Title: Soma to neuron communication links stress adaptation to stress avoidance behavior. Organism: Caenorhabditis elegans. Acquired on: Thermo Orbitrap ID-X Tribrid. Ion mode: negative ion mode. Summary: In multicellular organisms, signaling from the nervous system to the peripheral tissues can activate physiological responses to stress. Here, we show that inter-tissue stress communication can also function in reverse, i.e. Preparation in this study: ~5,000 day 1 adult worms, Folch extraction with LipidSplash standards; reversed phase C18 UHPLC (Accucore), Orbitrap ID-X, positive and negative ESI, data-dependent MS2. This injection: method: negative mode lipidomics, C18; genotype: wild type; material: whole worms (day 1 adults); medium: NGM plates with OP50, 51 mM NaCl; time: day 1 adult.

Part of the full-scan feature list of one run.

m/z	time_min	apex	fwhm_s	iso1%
719.465	7.94	4.4e5	8	42
737.463	7.94	1.2e5	8	-
469.353	7.94	6.7e4	318	-
728.487	7.94	6.5e4	6	-
766.501	7.94	5.5e4	12	-
537.488	7.94	5.2e4	20	-
812.522	7.96	5.5e5	8	59
762.507	7.96	2.4e5	12	52
869.517	7.96	1.2e5	8	76
507.478	7.96	1.1e5	18	-
746.476	7.96	8.4e4	6	-
731.509	7.96	8.0e4	8	-
416.022	7.96	5.6e4	18	-
346.158	7.96	5.5e4	67	-
848.543	7.99	2.3e5	14	52
862.504	7.99	1.1e5	8	66
525.379	7.99	5.8e4	40	-
281.176	8.04	5.5e4	23	-
696.460	8.06	2.0e5	8	37
442.390	8.06	1.4e5	8	-
782.497	8.06	8.6e4	11	-
810.528	8.09	1.6e5	11	42
439.379	8.12	4.2e5	9	33
750.507	8.12	8.7e4	9	-
591.302	8.12	5.8e4	192	-
497.384	8.12	5.4e4	108	-
906.546	8.14	1.7e5	9	58
429.249	8.14	1.1e5	91	-
503.286	8.14	1.1e5	128	-
561.328	8.14	5.5e4	126	-
258.106	8.14	5.2e4	110	-
784.491	8.17	5.4e5	8	42
734.476	8.17	3.7e5	9	45
397.368	8.17	3.1e5	12	22
393.298	8.17	2.9e5	8	-
772.491	8.17	6.2e4	6	-
573.291	8.17	5.7e4	151	-
684.460	8.19	2.4e5	9	-
763.559	8.19	1.3e5	6	-
288.998	8.19	9.7e4	26	-
751.455	8.19	5.8e4	9	-
744.518	8.22	7.2e4	12	-
782.533	8.24	6.1e4	15	-
869.517	8.27	5.5e5	6	58
932.562	8.27	1.1e5	12	51
780.517	8.27	5.4e4	26	-
505.229	8.27	5.2e4	46	-
821.589	8.29	2.0e5	8	54
920.562	8.29	1.4e5	12	54
758.497	8.29	1.0e5	9	-
723.480	8.29	8.8e4	8	-
766.502	8.29	8.7e4	9	-
314.010	8.29	6.1e4	37	-
772.549	8.29	5.5e4	6	-
597.473	8.32	7.2e4	6	-
803.553	8.32	5.9e4	8	-
882.546	8.32	5.9e4	6	-
646.445	8.32	5.3e4	9	-
759.598	8.34	3.8e5	8	46
672.460	8.34	1.2e5	9	-
778.502	8.37	3.2e5	8	47
759.499	8.37	8.4e4	12	-
529.301	8.37	5.5e4	20	-
691.457	8.39	1.1e5	9	-
732.481	8.39	7.4e4	8	-
428.374	8.39	6.2e4	6	-
455.228	8.39	5.6e4	219	-
365.267	8.39	5.3e4	21	-
876.575	8.42	1.7e5	9	60
361.223	8.42	1.2e5	566	-
814.539	8.42	8.8e4	8	-
577.233	8.45	2.1e5	9	45
970.577	8.45	2.1e5	15	61
707.465	8.45	1.6e5	8	52
637.254	8.45	1.5e5	9	59
431.265	8.45	6.6e4	101	-
435.259	8.45	6.5e4	230	-
389.290	8.45	5.5e4	207	-
684.460	8.47	4.5e5	9	44
874.559	8.47	1.5e5	14	65
888.620	8.47	7.9e4	8	-
762.528	8.50	3.3e5	12	51
792.518	8.50	1.1e5	11	60
738.507	8.50	8.0e4	12	70
758.533	8.52	2.8e5	11	47
313.078	8.52	1.6e5	11	-
517.301	8.52	9.6e4	183	-
888.632	8.52	9.4e4	12	-
337.311	8.52	9.4e4	11	-
297.047	8.52	7.8e4	8	-
476.258	8.52	6.0e4	64	-
367.358	8.55	8.6e4	58	-
786.507	8.57	1.7e5	8	46
770.497	8.57	1.5e5	8	-
271.155	8.57	1.2e5	305	-
795.517	8.57	1.1e5	9	-
883.531	8.60	1.1e5	9	50
434.211	8.60	6.1e4	215	-
672.460	8.62	1.8e5	12	52
777.526	8.62	7.8e4	9	-
758.498	8.62	7.6e4	12	-
589.323	8.62	5.2e4	177	-
796.513	8.65	2.2e5	12	55
754.502	8.65	6.2e4	9	-
684.460	8.67	1.8e5	8	-
839.440	8.67	1.7e5	11	59
778.502	8.67	1.6e5	8	42
716.486	8.67	9.5e4	14	-
557.369	8.67	6.8e4	8	-
301.093	8.67	5.3e4	43	-
671.465	8.70	6.4e4	6	-
455.265	8.70	6.0e4	198	-
453.358	8.72	6.3e4	105	-
921.565	8.72	5.2e4	14	-
343.249	8.75	7.3e4	155	-
559.348	8.75	5.8e4	215	-
946.578	8.78	7.8e4	9	-
759.497	8.78	7.7e4	12	-
753.470	8.78	6.6e4	8	-
577.233	8.80	2.4e5	12	-
479.374	8.80	9.6e4	24	-
645.295	8.80	6.1e4	9	-
637.254	8.83	2.4e5	11	48
578.234	8.83	1.5e5	9	-
719.486	8.83	1.2e5	11	34
746.533	8.83	9.5e4	5	-
519.317	8.83	5.9e4	398	-
836.544	8.85	2.2e5	12	63
748.491	8.85	1.4e5	8	-
765.470	8.85	1.4e5	8	-
634.445	8.85	1.1e5	6	-
667.458	8.85	7.6e4	12	-
776.523	8.88	2.1e5	11	46
850.613	8.88	1.5e5	9	-
745.502	8.88	1.1e5	8	-
782.534	8.88	7.4e4	11	-
473.384	8.90	2.4e5	9	-
822.528	8.90	2.1e5	9	55
469.389	8.90	1.0e5	11	-
747.565	8.93	5.0e5	11	38
760.549	8.93	3.6e5	9	51
932.562	8.93	1.6e5	23	64
380.353	8.93	7.0e4	6	-
740.523	8.95	7.6e4	8	-
376.205	8.95	5.3e4	23	-
722.476	8.98	4.3e5	9	41
750.528	8.98	3.8e5	8	49
726.507	8.98	1.5e5	12	46
870.546	8.98	8.0e4	6	-
421.244	8.98	5.5e4	292	-
804.518	9.03	6.5e4	11	-
808.512	9.05	5.1e5	9	46
784.512	9.05	2.2e5	11	43
779.486	9.05	1.5e5	8	50
709.481	9.05	1.1e5	9	-
914.591	9.05	5.6e4	14	-
853.578	9.08	4.3e5	26	-
746.497	9.08	3.3e5	11	49
840.565	9.08	2.5e5	11	24
834.528	9.08	7.5e4	12	-
920.562	9.08	5.5e4	8	-
764.522	9.11	2.2e5	24	42
807.517	9.11	1.6e5	9	-
297.207	9.11	7.9e4	292	-
429.285	9.11	5.7e4	236	-
513.306	9.11	5.4e4	62	-
721.481	9.13	2.2e5	9	-
908.562	9.13	1.4e5	12	57
513.270	9.13	5.2e4	23	-
459.260	9.16	1.4e5	563	-
408.348	9.16	1.2e5	9	-
543.499	9.16	1.2e5	6	-
794.497	9.16	6.8e4	24	-
499.254	9.16	5.2e4	229	-
790.538	9.18	5.3e5	9	48
896.562	9.18	1.4e5	8	-
314.010	9.18	5.4e4	24	-
741.471	9.21	7.3e4	8	-
340.293	9.21	5.7e4	75	-
705.473	9.23	3.0e5	9	55
742.502	9.23	2.0e5	8	47
411.384	9.23	1.9e5	15	31
752.522	9.26	2.2e5	8	55
772.513	9.26	1.9e5	9	59
274.101	9.26	5.6e4	41	-
768.517	9.28	3.2e5	8	49
965.536	9.28	1.2e5	6	-
730.502	9.28	1.0e5	9	74
316.148	9.28	5.9e4	27	-
505.229	9.28	5.6e4	36	-
735.496	9.31	2.3e5	9	-
632.510	9.31	2.1e5	6	-
771.517	9.31	1.6e5	8	-
407.314	9.31	1.3e5	6	-
691.551	9.31	7.5e4	9	-
637.254	9.31	7.4e4	8	-
605.491	9.31	6.8e4	6	-
559.312	9.31	6.3e4	207	-
267.160	9.31	5.6e4	134	-
615.520	9.33	2.1e5	9	52
